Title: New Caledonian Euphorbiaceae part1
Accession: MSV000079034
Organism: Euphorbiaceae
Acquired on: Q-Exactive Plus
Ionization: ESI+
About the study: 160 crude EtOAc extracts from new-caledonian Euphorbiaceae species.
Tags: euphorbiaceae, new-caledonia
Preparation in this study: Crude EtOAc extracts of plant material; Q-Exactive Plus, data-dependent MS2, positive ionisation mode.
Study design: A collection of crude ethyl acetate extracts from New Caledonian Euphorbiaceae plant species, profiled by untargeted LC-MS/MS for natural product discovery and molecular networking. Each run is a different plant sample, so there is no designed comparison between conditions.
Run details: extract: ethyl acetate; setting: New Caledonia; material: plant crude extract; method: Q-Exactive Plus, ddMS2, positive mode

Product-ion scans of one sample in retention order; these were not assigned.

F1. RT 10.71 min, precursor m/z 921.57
Major, over 30% | 504.2478 531.2391 532.2421 560.2368 592.2632
Moderate, 10 to 30% | 476.2605 477.2625 485.2336 486.2391 503.2450 505.2545 514.2298 515.2430 516.2471 533.2461 559.2330 561.2391 591.2602 593.2676 660.2866
Minor, up to 10% | 311.2945 478.2668

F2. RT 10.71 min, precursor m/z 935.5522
Major, over 30% | 503.2436
Moderate, 10 to 30% | 504.2477 520.2464
Minor, up to 10% | 476.2566 519.2353 521.2458 547.2305 548.2372 606.2827 607.2577

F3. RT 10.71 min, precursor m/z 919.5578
Major, over 30% | 503.2446 531.2397 559.2343 591.2607
Moderate, 10 to 30% | 476.2590 485.2342 504.2498 513.2295 515.2450 532.2431 560.2372 592.2635
Minor, up to 10% | 459.2160 460.2238 465.2293 477.2686 514.2348 516.2497 541.2234 545.2557 599.2659 659.2870

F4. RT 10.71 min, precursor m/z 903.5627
Major, over 30% | 459.2172 460.2255 461.2304 492.2529 505.2209 519.2393 520.2452 531.2401 825.5325
Moderate, 10 to 30% | 64.0730 473.2352 493.2572 503.2470 515.2431 532.2418 533.2562 547.2638 559.2336 591.2612 593.2761 635.2868 826.5372

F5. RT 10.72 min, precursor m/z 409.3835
Major, over 30% | 81.0704 95.0859 109.1015 121.1018 123.1170 137.1327 149.1323
Moderate, 10 to 30% | 69.0705 83.0861 107.0858 135.1171 147.1167 161.1324 163.1484 191.1791 203.1793 271.2440
Minor, up to 10% | 65.9982 119.0860 177.1637 205.1959 231.2126

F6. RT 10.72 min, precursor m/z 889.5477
Major, over 30% | 533.2184
Moderate, 10 to 30% | 487.2126 505.2244 517.2223 534.2205 561.2133 593.2374
Minor, up to 10% | 69.0705 461.1958 477.1836 506.2303 515.2080 523.2363 543.2057 551.2279 552.2316 562.2146 594.2396 611.2521

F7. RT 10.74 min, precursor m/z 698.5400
Major, over 30% | 317.1721
Moderate, 10 to 30% | 239.1252 318.1757
Minor, up to 10% | 64.0185 203.1044 240.1288 311.2940 335.1830

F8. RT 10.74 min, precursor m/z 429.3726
Major, over 30% | 165.0909
Moderate, 10 to 30% | 57.0706 71.0861 163.1114 164.0832 177.0907 191.1063 205.1217 311.2942
Minor, up to 10% | 69.0704 81.0704 83.0860 85.1016 95.0858 149.0960 159.1170 166.0945 219.1375

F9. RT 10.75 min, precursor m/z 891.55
Major, over 30% | 533.2181 534.2216
Moderate, 10 to 30% | 487.2124 488.2192 506.2253 517.2233 518.2263 535.2252 562.2164 594.2430
Minor, up to 10% | 69.0704 490.2348 505.2214 516.2109 524.2343 551.2278 552.2339 561.2133 563.2183 593.2391 595.2438 612.2537

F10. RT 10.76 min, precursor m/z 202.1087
Major, over 30% | 161.0821
Moderate, 10 to 30% | 120.0558 202.1089
Minor, up to 10% | 79.0295 93.0451 121.0637 134.0712 162.0861 179.0927

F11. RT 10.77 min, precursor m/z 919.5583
Major, over 30% | 476.2603 503.2447 504.2499 531.2394 559.2344 591.2607
Moderate, 10 to 30% | 465.2293 477.2682 485.2334 501.2287 502.2335 513.2288 515.2455 532.2429 541.2256 545.2536 560.2393 592.2630 832.5495
Minor, up to 10% | 466.2327 659.2858 787.5510

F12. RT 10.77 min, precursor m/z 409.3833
Major, over 30% | 81.0705 95.0860 109.1015 121.1013 123.1170 135.1172 137.1326 149.1326
Moderate, 10 to 30% | 69.0704 83.0859 107.0858 111.1167 133.1012 147.1166 161.1325 163.1481 177.1640 189.1638 191.1796 203.1795 231.2119 271.2422

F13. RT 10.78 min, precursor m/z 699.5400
Major, over 30% | 239.1254 317.1727 318.1759
Moderate, 10 to 30% | 203.1044 240.1289 311.2940 319.1782
Minor, up to 10% | 81.0704 95.0859 109.1016 241.1311 317.2069 335.1813 336.1864

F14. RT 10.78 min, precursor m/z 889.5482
Major, over 30% | 533.2183
Moderate, 10 to 30% | 487.2126 505.2230 517.2232 534.2208 561.2133 593.2390
Minor, up to 10% | 69.0705 461.1936 489.2357 506.2295 515.2065 518.2274 523.2375 543.2025 550.2172 551.2280 552.2351 562.2164 594.2394 611.2495

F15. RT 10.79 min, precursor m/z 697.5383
Major, over 30% | 239.1252 317.1721
Moderate, 10 to 30% | 318.1754
Minor, up to 10% | 203.1037 240.1277 335.1812

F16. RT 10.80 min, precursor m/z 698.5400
Major, over 30% | 239.1253 317.1720
Moderate, 10 to 30% | 203.1041 240.1285 318.1754
Minor, up to 10% | 221.1148 311.2939 335.1824

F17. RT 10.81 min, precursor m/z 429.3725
Major, over 30% | 165.0908
Moderate, 10 to 30% | 57.0705 71.0860 163.1114 164.0827 177.0911 191.1063 205.1223 311.2939
Minor, up to 10% | 69.0704 81.0703 85.1016 91.0577 95.0857 109.1011 149.0959 166.0946 175.1116 219.1371

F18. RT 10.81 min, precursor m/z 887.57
Major, over 30% | 533.2570 593.2756 827.5463 887.5654
Moderate, 10 to 30% | 459.2175 460.2214 473.2336 487.2504 505.2203 515.2451 534.2595 549.2542 575.2671 592.2682 594.2773 609.2690 828.5488
Minor, up to 10% | 461.2339 517.2579 547.2668 608.2603 809.5287

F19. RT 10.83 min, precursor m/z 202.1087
Major, over 30% | 161.0821
Moderate, 10 to 30% | 120.0558 202.1087
Minor, up to 10% | 79.0296 93.0451 114.9563 121.0636 134.0713 162.0869 179.0923

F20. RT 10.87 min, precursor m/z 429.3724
Major, over 30% | 165.0908
Moderate, 10 to 30% | 57.0705 71.0860 163.1116 164.0829 177.0909 191.1068 205.1217 311.2943
Minor, up to 10% | 69.0703 85.1015 95.0858 109.1012 149.0960 166.0941 175.1114

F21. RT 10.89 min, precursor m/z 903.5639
Major, over 30% | 529.2233 547.2323 575.2245 607.2544 625.2656
Moderate, 10 to 30% | 459.2173 473.2336 474.2427 501.2286 502.2295 503.2059 515.2457 519.2383 520.2452 531.2393 548.2357 565.2435 576.2281 589.2438 606.2465 608.2579 825.5278

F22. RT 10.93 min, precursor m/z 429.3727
Major, over 30% | 165.0909
Moderate, 10 to 30% | 57.0706 71.0861 85.1016 149.0957 163.1116 177.0912 191.1066 205.1219 311.2939
Minor, up to 10% | 69.0704 81.0703 95.0859 109.1017 164.0829 166.0946 175.1118 219.1375

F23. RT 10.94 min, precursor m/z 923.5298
Major, over 30% | 551.2056
Moderate, 10 to 30% | 552.2094 595.1952
Minor, up to 10% | 317.2084 569.2147 585.2140 586.2136 596.1973 601.2416 627.2189 645.2333 667.4485

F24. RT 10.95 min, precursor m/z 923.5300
Major, over 30% | 551.2056 552.2090
Moderate, 10 to 30% | 595.1953 596.1989
Minor, up to 10% | 64.0720 64.0758 317.2083 523.2076 553.2123 554.1906 567.1997 569.2161 570.2189 585.2112 586.2173 601.2418 602.2420 627.2208 645.2337 646.2383 667.4545

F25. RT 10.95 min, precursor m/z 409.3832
Major, over 30% | 81.0704 95.0859 109.1016 121.1013 123.1170 137.1326 149.1328
Moderate, 10 to 30% | 69.0704 107.0858 133.1010 135.1170 147.1167 161.1323 163.1482 175.1477 177.1636 231.2103 257.2255 271.2417 409.3797
Minor, up to 10% | 203.1800 217.1950

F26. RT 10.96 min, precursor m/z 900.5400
Major, over 30% | 545.2179
Moderate, 10 to 30% | 499.2122 517.2231 529.2230 573.2125 605.2386
Minor, up to 10% | 69.0704 473.1926 501.2358 516.2151 518.2300 527.2075 535.2348 555.2021 561.2124 562.2177 563.2284

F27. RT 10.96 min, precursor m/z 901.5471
Major, over 30% | 545.2186
Moderate, 10 to 30% | 499.2128 517.2236 529.2235 546.2222 573.2134 605.2391
Minor, up to 10% | 69.0704 471.2177 473.1934 500.2228 501.2356 516.2148 518.2277 527.2082 530.2280 535.2349 555.2030 562.2178 563.2288 574.2162 606.2417

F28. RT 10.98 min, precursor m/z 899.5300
Major, over 30% | 517.2242 561.2138 593.2402
Moderate, 10 to 30% | 515.2086 516.2161 545.2189 562.2189 621.2344
Minor, up to 10% | 69.0705 489.1945 499.2127 501.1834 505.1838 518.2274 529.2255 533.2189 534.2253 535.2375 548.2051 563.2289 573.2136 620.2256

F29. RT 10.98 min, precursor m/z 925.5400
Major, over 30% | 551.2064 552.2087 553.2124
Moderate, 10 to 30% | 596.1975
Minor, up to 10% | 523.2065 524.2122 554.2066 569.2161 570.2203 586.2165 587.2205 595.1958 597.1995 602.2458 628.2234 646.2358

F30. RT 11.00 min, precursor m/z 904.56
Major, over 30% | 531.2374 545.2195 546.2230 547.2255
Moderate, 10 to 30% | 485.2356 499.2133 500.2183 501.2238 503.2475 515.2493 517.2217 518.2280 519.2332 529.2219 530.2277 532.2435 548.2281 559.2356 560.2391 574.2180 575.2198 607.2465
